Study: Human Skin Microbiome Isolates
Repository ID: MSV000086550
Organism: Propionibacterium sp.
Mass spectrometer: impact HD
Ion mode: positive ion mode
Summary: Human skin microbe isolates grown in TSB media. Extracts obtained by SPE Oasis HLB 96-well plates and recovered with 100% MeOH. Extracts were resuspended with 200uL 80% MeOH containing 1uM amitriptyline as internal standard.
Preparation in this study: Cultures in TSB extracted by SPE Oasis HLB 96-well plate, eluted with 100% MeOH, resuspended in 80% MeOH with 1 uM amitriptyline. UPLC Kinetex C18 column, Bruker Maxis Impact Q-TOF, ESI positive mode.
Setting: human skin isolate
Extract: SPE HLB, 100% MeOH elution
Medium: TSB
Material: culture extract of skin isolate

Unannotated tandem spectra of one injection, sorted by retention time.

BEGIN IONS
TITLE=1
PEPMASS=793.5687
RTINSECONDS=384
171.041 23
209.927 6
283.005 51
509.451 9
791.455 6
793.566 100
END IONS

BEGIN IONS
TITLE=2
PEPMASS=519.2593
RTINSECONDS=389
104.964 7
184.868 13
517.341 5
517.387 4
519.259 100
END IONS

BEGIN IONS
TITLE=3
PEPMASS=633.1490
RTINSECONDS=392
104.966 3
184.869 8
214.949 4
357.056 4
633.150 100
END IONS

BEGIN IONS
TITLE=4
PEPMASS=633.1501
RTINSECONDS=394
184.872 2
299.060 2
357.060 2
630.467 1
633.149 100
END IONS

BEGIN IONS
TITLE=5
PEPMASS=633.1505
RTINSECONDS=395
214.949 2
223.049 2
233.102 2
301.047 2
329.232 11
330.233 3
355.061 5
357.060 4
598.896 3
631.395 3
633.149 100
END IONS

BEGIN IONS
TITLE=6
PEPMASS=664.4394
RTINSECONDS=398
89.030 1
144.051 1
166.068 1
177.095 1
184.867 1
283.250 5
284.256 1
287.133 1
311.284 4
312.289 1
367.315 1
439.196 1
441.300 1
495.262 6
496.268 4
519.263 1
551.329 6
552.326 2
607.389 4
608.393 1
620.414 1
661.309 1
662.444 1
662.500 1
664.438 100
END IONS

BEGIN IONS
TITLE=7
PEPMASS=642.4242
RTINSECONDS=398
80.918 1
89.029 1
133.063 1
177.091 1
184.870 1
221.118 1
283.252 1
311.284 1
333.184 1
598.393 1
598.895 1
639.398 1
640.381 1
642.424 100
END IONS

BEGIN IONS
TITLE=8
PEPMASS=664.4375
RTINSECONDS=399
123.016 1
133.059 1
144.055 3
166.071 1
188.085 1
200.933 1
283.250 5
307.101 1
311.286 6
364.947 1
383.136 1
439.199 2
440.201 1
495.266 9
496.267 2
551.324 5
552.329 3
553.324 1
598.391 2
598.903 1
607.388 3
608.395 2
620.411 4
620.911 2
621.405 1
661.420 1
661.494 2
662.334 1
662.458 1
664.436 100
END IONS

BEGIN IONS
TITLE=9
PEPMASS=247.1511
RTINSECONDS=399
83.030 4
107.033 17
120.054 8
124.061 100
125.063 7
148.063 28
149.065 3
154.051 10
165.091 14
END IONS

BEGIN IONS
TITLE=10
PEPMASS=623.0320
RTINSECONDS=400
125.965 4
204.957 3
245.920 3
247.919 3
269.924 5
287.935 4
289.931 7
290.915 5
291.927 4
309.941 4
311.939 4
329.949 5
331.944 16
333.940 4
349.956 4
351.951 9
353.948 4
373.957 5
391.970 3
393.964 24
395.960 3
413.970 15
415.966 12
455.981 18
457.979 6
475.989 24
477.986 39
478.986 4
540.004 88
541.006 8
558.016 28
620.410 100
620.912 59
621.412 24
623.032 76
END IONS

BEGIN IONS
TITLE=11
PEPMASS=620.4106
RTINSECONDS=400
144.054 1
289.932 1
291.927 1
311.938 1
331.943 3
333.935 1
351.951 2
353.944 1
393.962 7
395.960 1
413.968 3
415.965 5
455.981 6
457.978 2
475.987 7
477.986 17
478.984 2
540.004 50
541.005 5
558.016 13
559.010 1
576.381 1
602.024 1
617.582 1
620.411 100
END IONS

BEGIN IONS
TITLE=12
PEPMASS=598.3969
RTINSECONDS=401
89.029 1
133.064 1
188.085 1
312.310 1
519.259 1
554.863 1
598.397 100
END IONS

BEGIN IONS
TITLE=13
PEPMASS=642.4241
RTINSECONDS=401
90.945 2
184.867 3
214.950 1
242.832 1
255.210 1
283.247 3
296.976 1
311.283 2
519.263 2
576.382 4
576.885 4
577.382 1
598.399 7
598.894 7
599.393 1
639.440 2
640.577 2
640.907 1
642.423 100
END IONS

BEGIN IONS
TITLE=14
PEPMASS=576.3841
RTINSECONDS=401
133.061 1
166.067 1
177.093 1
519.260 1
573.458 1
573.527 1
576.383 100
END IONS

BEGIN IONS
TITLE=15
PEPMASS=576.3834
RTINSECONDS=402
89.029 1
133.062 1
144.052 1
177.090 1
532.366 1
576.382 100
END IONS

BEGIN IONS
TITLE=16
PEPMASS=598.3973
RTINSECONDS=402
89.030 1
133.063 1
144.050 1
166.068 1
184.866 1
310.300 1
311.279 1
312.308 1
333.176 1
519.258 2
520.258 1
532.354 1
554.369 3
554.869 1
596.598 2
598.396 100
END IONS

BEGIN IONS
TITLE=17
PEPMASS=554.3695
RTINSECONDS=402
133.062 1
144.053 1
211.124 1
229.136 1
550.629 1
551.629 8
552.635 2
554.369 100
END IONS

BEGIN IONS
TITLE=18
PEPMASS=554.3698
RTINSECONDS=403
133.060 1
144.052 1
166.069 1
177.093 1
184.869 1
211.125 1
229.139 1
326.197 1
333.180 1
510.846 1
551.356 1
551.631 8
552.635 2
554.370 100
END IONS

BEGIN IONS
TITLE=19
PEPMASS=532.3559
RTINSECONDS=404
133.061 1
144.053 1
162.886 1
177.092 1
184.869 1
377.175 1
495.293 3
529.262 1
529.418 1
530.333 1
530.425 1
532.355 100
END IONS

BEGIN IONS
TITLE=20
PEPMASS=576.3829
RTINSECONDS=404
188.088 1
377.204 1
413.257 3
414.263 2
495.293 2
510.349 2
510.846 2
519.260 2
532.356 6
532.860 4
533.362 2
573.444 2
573.484 3
574.536 1
576.382 100
END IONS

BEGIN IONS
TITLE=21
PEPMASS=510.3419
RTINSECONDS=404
144.051 1
177.089 1
184.870 1
228.219 1
252.861 1
256.249 5
257.251 1
274.265 1
283.252 3
284.253 1
508.575 1
510.342 100
END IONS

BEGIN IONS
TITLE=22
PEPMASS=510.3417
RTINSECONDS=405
89.030 1
90.946 1
144.053 1
184.869 1
240.952 1
256.252 4
257.252 1
283.249 4
284.259 1
311.284 1
481.266 1
507.243 1
507.335 1
510.342 100
END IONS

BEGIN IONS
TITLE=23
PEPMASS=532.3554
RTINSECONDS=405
89.030 1
133.063 1
144.057 1
162.882 1
184.869 3
237.098 1
282.269 1
361.182 3
417.252 2
473.316 1
495.297 22
496.300 1
529.405 2
532.355 100
END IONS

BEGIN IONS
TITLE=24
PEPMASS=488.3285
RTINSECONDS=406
124.993 1
184.868 2
361.183 2
417.249 1
485.397 2
488.328 100
END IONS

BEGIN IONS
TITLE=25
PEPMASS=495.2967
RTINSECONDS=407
104.963 4
184.870 6
441.214 4
493.240 3
495.297 100
END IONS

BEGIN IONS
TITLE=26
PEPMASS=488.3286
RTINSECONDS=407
70.033 3
104.963 3
132.962 3
184.868 7
186.977 2
214.953 3
229.138 4
235.124 4
245.097 3
363.161 3
485.378 4
488.327 100
END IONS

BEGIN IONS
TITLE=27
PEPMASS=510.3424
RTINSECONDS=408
171.042 11
172.958 6
184.867 19
185.871 6
256.249 40
257.255 5
274.257 7
279.144 6
283.250 34
284.258 6
507.354 8
508.238 8
508.324 6
510.341 100
END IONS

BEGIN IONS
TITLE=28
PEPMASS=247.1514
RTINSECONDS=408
107.033 10
120.054 5
124.061 100
125.066 4
148.064 15
165.093 5
END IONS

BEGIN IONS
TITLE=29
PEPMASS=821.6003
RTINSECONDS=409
172.955 1
184.873 1
286.985 1
437.183 1
448.872 1
519.256 1
685.433 1
821.600 100
END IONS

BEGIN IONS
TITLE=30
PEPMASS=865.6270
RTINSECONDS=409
519.267 2
861.986 5
862.489 5
862.988 3
865.627 100
END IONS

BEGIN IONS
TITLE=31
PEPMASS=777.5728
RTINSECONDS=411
184.871 1
240.956 1
242.835 1
252.862 1
775.551 2
777.572 100
END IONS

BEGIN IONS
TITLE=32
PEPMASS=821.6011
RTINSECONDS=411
286.981 3
685.436 5
821.598 100
END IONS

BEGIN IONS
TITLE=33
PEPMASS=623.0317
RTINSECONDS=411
125.966 6
245.922 4
269.924 6
287.934 5
289.930 9
290.917 4
329.948 4
331.944 12
333.939 5
349.957 4
351.950 11
352.937 4
353.948 7
373.957 4
391.965 5
393.964 24
395.957 4
413.970 16
415.964 17
455.983 18
457.979 6
475.989 23
477.984 39
478.983 4
540.003 100
541.006 11
558.013 31
623.031 91
END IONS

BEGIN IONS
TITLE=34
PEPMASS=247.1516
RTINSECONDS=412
83.029 3
107.033 6
120.054 7
124.061 100
125.064 7
148.063 19
165.092 15
END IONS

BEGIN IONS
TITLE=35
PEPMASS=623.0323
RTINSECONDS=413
125.965 5
204.955 3
269.922 5
274.918 3
287.935 5
289.931 10
290.917 4
291.927 4
311.938 4
331.945 14
333.938 6
349.954 4
351.951 10
353.948 4
373.956 5
391.969 5
393.963 27
395.958 5
413.972 17
415.966 15
455.980 19
457.978 6
475.990 21
477.985 34
540.004 100
541.007 8
558.014 30
623.032 82
END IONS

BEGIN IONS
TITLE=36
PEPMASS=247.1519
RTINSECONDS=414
107.031 11
124.061 100
125.064 9
148.063 20
165.092 7
189.092 5
END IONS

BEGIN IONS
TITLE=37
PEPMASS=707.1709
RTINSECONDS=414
184.868 1
226.028 1
299.056 1
311.280 1
357.057 1
373.088 1
607.394 1
608.401 1
705.490 2
707.170 100
END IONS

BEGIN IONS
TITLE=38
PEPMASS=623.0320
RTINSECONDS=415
125.964 5
267.926 4
269.923 7
274.919 4
287.938 5
289.932 9
290.917 5
291.926 5
309.940 4
311.936 5
329.947 8
331.943 14
349.956 4
351.951 11
353.945 4
393.963 25
395.960 6
413.971 16
415.967 13
455.983 20
457.977 7
475.989 24
477.985 42
478.985 4
540.003 100
541.004 12
558.013 36
559.019 4
623.031 88
END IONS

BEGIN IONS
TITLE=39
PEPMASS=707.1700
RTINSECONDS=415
184.869 3
223.049 1
228.968 1
301.047 1
311.283 2
355.063 1
356.064 2
495.271 1
519.266 1
551.327 2
607.387 1
608.390 2
703.562 1
705.428 1
705.492 1
707.169 100
END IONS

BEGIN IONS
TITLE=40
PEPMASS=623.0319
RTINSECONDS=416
245.921 4
247.920 4
269.923 5
274.919 5
287.934 6
289.932 9
290.915 5
291.927 5
292.909 4
309.942 4
311.937 4
329.947 7
331.943 12
333.941 6
351.951 10
352.936 5
353.947 6
373.961 6
393.963 27
395.960 5
413.970 14
415.968 12
455.983 24
457.978 9
475.989 27
477.986 39
540.004 100
541.010 11
558.017 35
559.020 5
623.032 79
END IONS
